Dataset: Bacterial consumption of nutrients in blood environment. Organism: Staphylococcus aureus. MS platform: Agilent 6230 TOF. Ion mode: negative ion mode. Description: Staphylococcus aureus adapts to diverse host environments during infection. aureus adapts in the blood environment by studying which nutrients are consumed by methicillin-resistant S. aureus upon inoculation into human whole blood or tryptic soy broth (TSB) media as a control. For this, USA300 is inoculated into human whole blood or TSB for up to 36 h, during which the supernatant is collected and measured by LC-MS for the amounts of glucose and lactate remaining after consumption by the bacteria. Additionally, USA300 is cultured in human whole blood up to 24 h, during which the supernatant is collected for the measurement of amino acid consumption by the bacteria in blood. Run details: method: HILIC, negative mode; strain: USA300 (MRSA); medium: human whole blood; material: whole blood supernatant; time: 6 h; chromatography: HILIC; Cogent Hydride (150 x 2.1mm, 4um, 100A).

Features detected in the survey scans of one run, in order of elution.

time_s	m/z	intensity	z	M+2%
1323	294.895	8.2e3	-	-
1323	336.927	6.4e3	-	-
1324	506.865	8.3e3	-	-
1324	456.866	6.1e3	-	-
1325	464.849	6.6e3	-	-
1325	530.828	6.3e3	-	-
1326	1037.994	8.5e3	-	-
1327	258.923	7.9e3	-	-
1327	446.885	7.2e3	-	-
1327	424.890	6.6e3	-	-
1328	190.935	6.5e3	-	-
1329	484.864	6.6e3	-	-
1330	522.832	9.0e3	-	-
1330	342.994	7.2e3	-	-
1330	338.903	6.8e3	-	-
1330	237.951	6.5e3	-	-
1331	236.951	6.5e3	-	-
1332	524.829	6.8e3	-	-
1332	582.837	6.4e3	-	-
1332	468.865	6.0e3	-	-
1333	436.877	7.2e3	-	-
1334	352.918	8.5e3	-	-
1334	322.923	7.5e3	-	-
1334	424.885	6.7e3	-	-
1334	482.859	6.0e3	-	-
1335	490.871	6.8e3	-	-
1335	528.841	6.7e3	-	-
1336	206.960	7.9e3	-	-
1336	422.860	7.0e3	-	-
1336	145.048	6.1e3	-	-
1337	460.868	7.8e3	-	-
1337	462.851	6.5e3	-	-
1338	111.865	1.2e4	-	-
1338	452.857	6.8e3	-	-
1339	444.885	7.5e3	-	-
1340	155.004	3.0e4	-	-
1340	258.919	6.6e3	-	-
1340	474.877	6.6e3	-	-
1340	283.004	6.5e3	-	-
1340	284.951	6.5e3	-	-
